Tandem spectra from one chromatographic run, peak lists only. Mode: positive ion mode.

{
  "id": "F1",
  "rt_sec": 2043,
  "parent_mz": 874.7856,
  "mz_array": [601.502, 575.404, 857.613, 577.415, 603.510, 839.758, 806.773],
  "intensity_array": [100, 99, 72, 49, 27, 14, 5]
}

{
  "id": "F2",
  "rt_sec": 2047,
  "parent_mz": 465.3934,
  "mz_array": [265.222, 447.292, 419.735, 109.126, 247.268, 127.062, 446.695, 135.102, 125.085, 339.159, 163.178, 391.369, 404.680, 455.875, 429.219, 227.132, 405.321, 446.054],
  "intensity_array": [100, 37, 28, 28, 28, 27, 23, 17, 15, 13, 10, 9, 8, 7, 5, 5, 5, 5]
}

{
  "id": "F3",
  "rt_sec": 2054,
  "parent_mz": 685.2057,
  "mz_array": [430.025, 428.933, 342.073, 356.076, 355.094, 341.067, 281.013, 411.355, 523.553, 617.679, 523.047, 282.144, 616.765, 294.947, 221.132, 551.727, 548.909, 490.000],
  "intensity_array": [100, 99, 46, 33, 30, 20, 13, 10, 8, 7, 7, 5, 5, 5, 4, 2, 2, 2]
}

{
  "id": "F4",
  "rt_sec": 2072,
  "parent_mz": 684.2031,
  "mz_array": [429.046, 341.070, 355.025, 221.106, 637.726, 666.794, 281.210, 358.441, 325.087, 410.287, 620.598, 595.771, 576.676, 445.230, 266.951, 578.137],
  "intensity_array": [100, 27, 19, 6, 6, 4, 3, 3, 2, 2, 1, 1, 1, 1, 1, 1]
}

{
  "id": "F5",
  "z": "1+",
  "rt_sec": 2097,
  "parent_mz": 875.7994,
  "mz_array": [602.562, 858.582, 576.501, 578.590, 601.483, 604.627, 575.432, 577.586, 859.091, 840.869, 701.909],
  "intensity_array": [100, 99, 92, 59, 57, 39, 39, 34, 7, 4, 2]
}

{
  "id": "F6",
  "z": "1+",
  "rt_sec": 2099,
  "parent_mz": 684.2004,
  "mz_array": [428.980, 341.050, 355.023, 221.108, 410.352, 578.361, 444.798, 503.004, 615.702, 223.098, 660.768, 637.820, 281.132, 610.776, 207.048, 667.043],
  "intensity_array": [100, 36, 22, 7, 6, 5, 4, 4, 3, 2, 2, 2, 2, 1, 1, 1]
}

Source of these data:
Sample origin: Mus musculus
Acquired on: LTQ-FT Thermo Scientific
Run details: material: hepatocyte lipid droplets; treatment: fed high-fat diet; method: phospholipid positive mode LC-MS, FT-ICR; genotype: wild type
Dataset: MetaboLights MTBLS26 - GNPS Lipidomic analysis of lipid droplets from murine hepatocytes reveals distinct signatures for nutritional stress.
